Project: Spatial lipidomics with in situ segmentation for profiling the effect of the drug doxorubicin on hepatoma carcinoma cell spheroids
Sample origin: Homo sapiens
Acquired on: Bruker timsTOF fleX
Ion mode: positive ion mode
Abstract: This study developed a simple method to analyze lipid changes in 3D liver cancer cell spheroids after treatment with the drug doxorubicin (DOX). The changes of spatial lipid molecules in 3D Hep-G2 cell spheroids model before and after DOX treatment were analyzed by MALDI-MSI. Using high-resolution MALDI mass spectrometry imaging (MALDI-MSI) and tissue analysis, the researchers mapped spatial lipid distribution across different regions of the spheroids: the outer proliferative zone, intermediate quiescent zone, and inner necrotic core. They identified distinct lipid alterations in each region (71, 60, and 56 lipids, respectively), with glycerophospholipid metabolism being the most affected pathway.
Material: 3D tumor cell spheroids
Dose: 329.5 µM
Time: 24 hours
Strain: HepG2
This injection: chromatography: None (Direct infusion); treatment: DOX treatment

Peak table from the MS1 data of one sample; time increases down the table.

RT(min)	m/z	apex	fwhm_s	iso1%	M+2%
6.74	496.715	5.5e3	1	-	-
6.75	754.526	8.6e3	0	-	-
6.75	273.035	8.5e3	0	17	-
6.75	808.572	7.3e3	0	48	-
6.75	780.542	6.0e3	0	43	-
6.75	395.111	5.7e3	0	16	-
6.76	760.574	1.5e4	0	47	13
6.76	732.544	1.5e4	0	45	16
6.76	786.591	1.2e4	0	51	23
6.76	758.560	1.1e4	0	46	-
6.76	754.526	6.7e3	0	-	-
6.76	395.111	4.2e3	0	-	-
6.78	273.036	9.2e3	1	17	4
6.80	273.035	1.6e4	1	17	-
6.80	760.575	7.6e3	1	46	13
6.80	786.591	5.5e3	1	48	-
6.81	732.544	6.9e3	1	-	-
6.81	758.560	5.1e3	1	-	-
6.81	361.967	5.0e3	1	39	9
6.82	395.111	8.2e3	0	13	3
6.82	527.151	5.2e3	0	21	7
6.84	273.035	1.3e4	0	17	3
6.84	758.560	8.3e3	1	49	-
6.84	786.591	1.1e4	1	49	-
6.85	780.542	4.1e3	1	46	-
6.85	732.544	1.4e4	1	47	-
6.86	457.014	5.4e3	1	-	-
6.86	395.111	4.6e3	1	-	-
6.87	381.074	6.2e3	0	11	-
6.88	782.557	1.3e4	1	45	27
6.88	754.526	7.8e3	1	45	-
6.88	808.573	6.9e3	2	52	-
6.88	706.529	3.9e3	1	44	16
6.88	760.575	2.0e4	1	48	14
6.88	732.544	1.5e4	1	44	24
6.88	786.591	1.1e4	2	46	-
6.88	758.560	8.7e3	2	49	-
6.88	780.542	5.0e3	2	46	-
6.88	788.603	4.1e3	1	34	11
6.89	273.036	1.3e4	0	18	4
6.89	366.104	1.2e4	1	25	-
6.89	395.111	4.8e3	1	17	5
6.92	273.036	1.3e4	0	15	-
6.93	261.084	3.9e3	1	10	-
6.93	365.125	3.8e3	1	-	-
6.94	733.547	4.3e3	1	-	-
6.94	273.035	2.0e4	1	15	-
6.94	361.967	5.9e3	1	36	8
6.96	395.111	9.0e3	1	19	5
6.96	527.151	7.8e3	1	18	6
6.96	501.115	4.7e3	0	22	6
6.96	203.050	4.3e3	0	-	-
6.96	363.085	3.9e3	0	8	-
6.96	381.074	3.8e3	1	16	9
6.99	786.591	8.9e3	1	48	-
6.99	758.560	7.8e3	1	45	-
7.00	760.575	1.3e4	0	50	15
7.00	732.544	1.2e4	0	46	26
7.00	273.036	1.1e4	0	14	-
7.00	782.557	9.9e3	1	41	27
7.00	754.526	7.1e3	0	45	-
7.00	395.111	5.4e3	1	19	-
7.00	808.572	5.0e3	0	56	-
7.00	706.529	4.4e3	0	39	11
7.00	780.542	4.3e3	0	-	-
7.01	457.014	5.8e3	0	-	-
7.01	706.529	4.1e3	1	44	17
7.01	273.036	6.6e3	1	19	-
7.02	732.544	1.4e4	0	45	-
7.02	782.557	1.2e4	1	52	-
7.02	754.526	7.7e3	0	-	-
7.05	732.544	1.7e4	1	42	-
7.05	273.036	1.5e4	0	14	3
7.05	758.560	1.3e4	1	-	-
7.05	780.542	5.7e3	2	48	-
7.06	760.575	2.0e4	1	42	-
7.06	786.591	1.6e4	1	48	19
7.06	808.573	8.4e3	1	47	-
7.06	759.563	6.6e3	1	-	-
7.06	361.967	5.4e3	1	33	-
7.06	784.572	4.2e3	1	-	-
7.06	706.528	4.1e3	1	40	-
7.07	395.111	6.8e3	1	13	5
7.07	365.125	4.0e3	0	-	-
7.07	283.066	4.0e3	1	13	-
7.08	273.036	1.8e4	1	16	3
7.08	361.967	4.9e3	1	-	-
7.10	367.106	5.0e3	2	-	-
7.13	457.014	8.5e3	0	-	-
7.13	273.036	1.4e4	0	15	2
7.13	758.560	9.9e3	1	41	-
7.13	786.591	8.9e3	1	49	-
7.13	780.542	5.0e3	1	-	-
7.14	754.526	7.5e3	1	41	-
7.15	760.575	1.6e4	1	44	14
7.15	782.557	1.0e4	2	47	-
7.15	706.529	4.3e3	1	44	13
7.15	395.111	3.9e3	1	23	-
7.16	732.545	1.4e4	0	43	-
7.16	787.594	4.0e3	1	-	-
